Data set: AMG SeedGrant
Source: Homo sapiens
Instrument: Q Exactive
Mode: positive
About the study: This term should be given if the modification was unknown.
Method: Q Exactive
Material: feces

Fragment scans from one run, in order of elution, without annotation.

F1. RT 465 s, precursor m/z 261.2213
81.0705 5
95.0861 6
107.0858 3
109.1014 5
119.0858 3
121.1016 8
131.0856 5
133.1012 4
135.1166 7
145.1012 6
147.1166 6
149.0235 4
149.1319 5
159.1170 5
161.1323 6
163.1480 10
173.1325 9
175.1475 4
177.1637 7
187.1485 5
215.1795 10
217.1947 4
243.2105 65
261.2211 100

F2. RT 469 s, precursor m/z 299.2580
81.0705 76
83.0861 61
85.1017 12
95.0860 100
97.1015 79
109.1015 73
111.1170 43
121.1014 8
123.1170 46
125.1323 16
133.1013 12
135.1169 5
137.1325 22
141.1273 22
147.1170 10
149.1323 5
151.1119 8
151.1480 12
161.1322 11
163.1478 4
165.1275 5
165.1637 4
175.1481 9
179.1422 5
179.1795 5
245.2261 34
253.2525 81
263.2367 35
263.2737 8
281.2474 40
281.2823 7
299.2583 70

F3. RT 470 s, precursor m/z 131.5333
86.0970 9
88.0047 100
97.0099 64
106.0151 5
115.9642 27
116.9724 5
121.9665 4

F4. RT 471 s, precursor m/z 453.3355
95.0861 23
107.0859 13
109.1016 28
121.1016 12
123.1169 9
127.0754 8
133.1009 14
135.1167 10
147.1168 14
149.1324 12
161.1325 9
163.1477 22
171.1381 10
173.1326 13
175.1475 20
177.1636 39
185.1325 13
187.1481 21
189.1635 19
199.1480 13
201.1637 41
203.1794 38
205.1585 49
213.1630 10
215.1797 14
227.2007 9
245.1530 15
247.1701 13
259.1689 16
281.2246 12
327.2312 31
389.3197 16
407.3306 73
409.3466 11
435.3253 84
453.3362 100

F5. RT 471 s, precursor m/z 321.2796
79.0548 5
81.0341 3
81.0705 28
83.0860 5
86.0756 3
87.0446 14
91.0549 3
93.0704 12
95.0859 37
97.0653 3
97.1017 4
105.0703 2
107.0860 10
109.1017 15
113.0600 19
119.0858 11
121.1018 17
123.1169 10
133.1011 9
135.1169 15
137.1325 3
147.1163 5
149.1333 3
151.1477 3
159.1174 3
163.1478 4
171.1369 3
173.1319 3
176.9552 2
191.1793 3
261.2584 8
285.2570 8
303.2687 9
321.2782 100

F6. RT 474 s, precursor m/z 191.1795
81.0704 3
83.0861 3
93.0702 4
95.0860 21
97.1017 4
107.0859 10
109.1014 10
121.1013 21
135.1168 17
149.1326 5
191.1794 100

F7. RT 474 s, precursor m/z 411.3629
81.0705 6
93.0705 2
95.0860 18
107.0860 7
109.1015 11
119.0861 2
121.1014 12
123.1169 4
133.1014 2
135.1163 8
147.1169 4
149.1323 10
159.1167 2
161.1325 7
163.1481 29
173.1329 2
175.1478 12
177.1635 14
179.1433 2
187.1484 6
189.1637 12
191.1795 11
201.1637 2
203.1795 25
205.1949 5
207.1744 13
215.1799 5
217.1953 6
219.1743 2
229.1939 2
231.2108 11
233.1901 2
297.2580 10
315.2683 6
393.3540 15
411.3632 100

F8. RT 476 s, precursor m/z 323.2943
79.0549 5
81.0704 27
83.0860 12
87.0445 35
91.0547 2
93.0703 7
95.0859 32
97.0653 3
97.1015 14
101.0600 6
105.0699 3
107.0859 12
109.1016 20
111.1172 8
113.0599 6
119.0856 6
121.1014 28
123.1169 11
125.1318 2
133.1013 10
135.1168 24
137.1325 6
147.1168 10
149.1326 11
151.1121 2
151.1481 5
161.1324 8
163.1480 5
165.1637 3
175.1481 7
179.1799 2
191.1796 6
205.1953 2
287.2727 22
305.2830 18
323.2944 100

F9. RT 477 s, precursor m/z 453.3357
81.0704 13
89.0603 18
95.0860 28
98.9843 8
109.1014 25
121.1015 22
123.1167 8
133.0860 13
133.1010 8
135.1168 13
147.1171 8
149.1324 17
157.1223 25
163.1480 17
171.1377 21
175.1482 14
177.1636 29
185.1328 13
187.1475 19
189.1634 24
199.1476 16
201.1640 40
203.1798 32
205.1587 51
213.1637 14
219.1749 12
227.2016 13
247.1689 8
259.1694 8
281.2274 14
327.2323 24
389.3210 12
407.3310 66
409.3451 13
435.3245 76
453.3359 100

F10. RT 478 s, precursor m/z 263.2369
81.0704 15
83.0860 3
93.0703 2
95.0859 18
97.1016 3
105.0702 3
107.0859 4
109.1014 15
119.0857 4
121.1013 8
123.1170 9
133.1011 7
135.1169 6
137.1324 5
147.1168 6
149.1325 8
151.1485 3
161.1324 7
163.1481 7
165.1637 8
175.1480 6
177.1635 2
179.1791 6
189.1637 4
217.1956 3
245.2262 47
263.2367 100

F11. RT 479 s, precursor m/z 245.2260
79.0549 1
81.0703 5
83.0861 1
91.0548 2
91.9769 1
93.0703 3
95.0860 6
105.0703 4
107.0858 4
109.1014 5
119.0857 6
121.1012 7
123.1170 3
133.1011 11
135.1166 7
137.1326 2
147.1168 10
149.1328 7
151.1481 1
161.1324 12
163.1478 8
175.1480 11
177.1628 1
189.1634 7
203.1792 2
217.1951 3
245.2262 100

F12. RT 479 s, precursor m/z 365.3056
79.0548 20
81.0704 87
83.0861 26
91.0547 13
93.0702 31
95.0860 100
97.0652 5
97.1016 25
105.0704 7
107.0857 32
109.1014 69
111.1173 15
119.0858 7
121.1013 77
123.1170 47
133.1015 23
135.1168 73
137.0966 5
137.1324 15
147.1167 20
149.1323 25
151.1482 13
161.1324 17
163.1477 15
165.1635 7
171.1377 6
175.1481 18
177.1635 7
189.1639 5
191.1793 6
205.1956 5
287.2732 50
305.2835 83
347.2929 4

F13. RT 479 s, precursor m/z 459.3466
81.0704 5
89.0603 6
95.0859 6
109.1016 5
133.0858 6
149.0961 7
165.0909 100
177.0908 5
191.1066 6
199.1120 4
203.1064 7
205.1223 19
231.1375 4
395.3295 5
413.3388 28
423.3242 7
441.3353 45
459.3466 30

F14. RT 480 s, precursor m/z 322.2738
81.0704 14
83.0861 34
95.0860 15
97.1016 42
109.1015 10
111.1171 34
121.1013 9
123.1168 8
125.1326 17
133.1011 11
135.1168 11
137.0962 6
139.1479 7
147.1167 11
149.1325 11
151.1115 9
153.1274 5
161.1324 10
163.1480 10
165.1273 9
165.1639 5
171.1375 6
175.1481 10
179.1432 12
179.1791 7
183.1381 6
189.1638 6
193.1585 10
197.1536 5
207.1743 8
211.1691 6
221.2261 10
245.2260 62
263.2366 100
281.2472 61
322.2744 19

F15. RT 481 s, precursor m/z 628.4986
85.1018 13
87.0446 10
89.0602 100
97.1016 6
111.1169 4
117.0549 15
117.0911 14
133.0860 75
175.0963 5
177.1120 34
221.1384 9
227.2003 13
285.2790 13
329.3055 8
415.2534 10
611.4729 47
628.5002 52

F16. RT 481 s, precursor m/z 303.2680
79.0546 8
81.0341 37
81.0704 22
83.0861 17
91.0547 11
93.0704 10
95.0497 8
95.0860 27
97.0651 8
97.1016 15
105.0701 10
107.0859 12
109.1014 15
119.0858 16
121.0645 7
121.1014 20
123.0807 13
123.1169 6
131.0857 13
133.1012 14
135.1168 15
137.0962 7
145.1010 14
147.1166 7
149.1326 7
159.1170 9
161.1324 7
163.1479 6
173.1322 10
175.1481 5
177.1268 5
187.1485 8
189.1636 5
203.1791 4
285.2573 26
303.2678 100

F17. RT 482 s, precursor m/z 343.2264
81.0704 31
95.0858 37
109.1012 30
121.1017 7
123.1168 18
135.1171 7
137.1328 5
147.0800 6
151.0391 56
161.0594 4
161.1338 5
163.0746 5
177.1659 4
179.0706 5
191.0701 17
221.0236 4
240.2327 25
297.2210 4
307.2052 7
325.2157 67
343.2272 100

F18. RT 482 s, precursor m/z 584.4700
83.0862 4
85.1017 15
87.0446 7
89.0602 100
97.1016 8
111.1172 5
117.0912 10
133.0860 79
177.1120 37
221.1379 8
227.2001 13
283.1747 4
285.2786 16
329.3044 10
371.2269 16
567.4463 79
584.4747 53

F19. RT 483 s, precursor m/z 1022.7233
87.0445 4
89.0602 20
133.0859 18
177.1121 6
283.2628 100
1005.6927 6
1022.7186 30

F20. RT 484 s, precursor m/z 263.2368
79.0548 2
81.0704 16
83.0861 3
93.0703 3
95.0859 20
97.1016 2
99.0809 2
105.0700 3
107.0856 4
109.1014 17
119.0857 4
121.1012 8
123.1169 11
133.1011 8
135.1167 7
137.1324 5
147.1167 7
149.1325 8
151.1481 4
161.1323 8
163.1478 7
165.1635 7
175.1481 6
177.1640 2
179.1792 6
189.1635 5
217.1941 2
219.2102 2
245.2260 47
263.2365 100

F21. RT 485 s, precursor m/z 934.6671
89.0602 18
133.0859 16
177.1120 6
283.2628 100
917.6390 5
934.6655 26

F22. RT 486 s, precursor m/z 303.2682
79.0548 6
81.0340 23
81.0705 18
83.0860 13
91.0547 9
93.0702 6
95.0495 5
95.0860 19
97.0652 5
97.1017 10
105.0700 9
107.0858 9
109.1015 13
111.1169 4
119.0858 10
121.0651 6
121.1012 22
123.0804 10
123.1170 6
131.0854 8
133.1012 13
135.1169 11
137.0960 6
145.1012 9
147.1163 8
149.1324 6
159.1170 8
161.1325 7
163.1481 6
173.1325 8
177.1273 4
187.1480 5
189.1638 6
203.1798 4
285.2570 25
303.2680 100

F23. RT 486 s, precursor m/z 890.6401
89.0602 17
133.0859 15
177.1120 6
283.2628 100
873.6136 6
890.6394 26

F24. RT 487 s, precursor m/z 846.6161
89.0602 15
133.0859 15
177.1119 6
283.2627 100
829.5870 6
846.6136 22

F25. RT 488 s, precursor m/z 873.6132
89.0602 15
133.0859 15
177.1120 5
283.2628 100

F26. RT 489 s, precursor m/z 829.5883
89.0602 15
133.0859 13
177.1119 5
283.2628 100

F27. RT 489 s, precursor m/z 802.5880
89.0602 14
133.0859 13
177.1120 5
283.2628 100
785.5609 7
802.5875 21

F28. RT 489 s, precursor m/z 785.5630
89.0602 13
133.0859 12
177.1120 5
283.2628 100

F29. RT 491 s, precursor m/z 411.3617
81.0704 6
95.0860 20
107.0859 6
109.1014 21
119.0857 6
121.1013 8
123.1169 7
133.1012 6
135.1168 9
147.1168 5
149.1324 8
161.1325 9
163.1480 10
175.1481 11
177.1637 18
179.1794 5
187.1482 5
189.1637 14
191.1793 22
193.1585 9
201.1636 8
203.1794 24
205.1949 8
215.1794 8
217.1950 13
219.1742 7
229.1948 11
231.2100 6
233.1897 8
243.2105 6
245.2260 6
247.2054 6
257.2262 6
261.2211 6
393.3513 26
411.3618 100

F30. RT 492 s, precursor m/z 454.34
89.0602 25
133.0859 25
177.1119 9
283.2628 100

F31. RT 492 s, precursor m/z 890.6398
89.0602 17
133.0859 16
177.1120 7
283.2628 100
873.6148 7
890.6402 28

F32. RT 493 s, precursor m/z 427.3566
83.0861 7
95.0860 4
97.1018 4
149.0961 5
163.1116 5
165.0909 100
177.0908 4
191.1062 5
203.1063 6
205.1222 13
283.2628 5
345.2781 5
427.3561 45

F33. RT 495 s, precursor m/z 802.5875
89.0602 14
133.0859 13
177.1123 5
283.2628 100
785.5599 7
802.5872 22

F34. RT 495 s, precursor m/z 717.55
87.0457 5
89.0614 29
90.0647 5
133.0859 25
134.0892 6
177.1123 11
283.2628 67
284.2662 100
285.2691 55
286.2719 24
700.5185 21

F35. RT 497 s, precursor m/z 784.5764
89.0602 15
133.0859 15
177.1121 6
309.2784 100
767.5505 8
784.5773 23

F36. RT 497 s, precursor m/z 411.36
81.0704 7
95.0860 21
107.0857 7
109.1015 21
119.0857 6
121.1013 9
123.1167 7
133.1012 7
135.1168 11
147.1167 5
149.1325 10
161.1324 9
163.1481 11
175.1479 11
177.1637 18
187.1479 7
189.1636 17
191.1793 21
193.1586 12
201.1637 10
203.1792 25
205.1949 10
215.1793 9
217.1950 15
219.1744 7
229.1947 12
231.2108 6
233.1902 8
243.2103 5
245.2261 6
247.2053 6
257.2264 8
261.2214 5
315.2673 5
393.3513 25
411.3617 100

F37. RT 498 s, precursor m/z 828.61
89.0602 17
133.0859 17
177.1120 7
309.2783 100
811.5756 7
828.6038 26

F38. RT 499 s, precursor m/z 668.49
89.0602 14
133.0859 10
143.1066 5
171.1378 97
177.1118 4
199.1691 100
227.2003 6
668.4937 51

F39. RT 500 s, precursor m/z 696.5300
89.0602 11
133.0859 11
309.2784 100
679.4987 8
696.5258 15

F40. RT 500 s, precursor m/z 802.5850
89.0602 14
133.0859 14
177.1120 6
283.2628 100
785.5613 7
802.5880 23
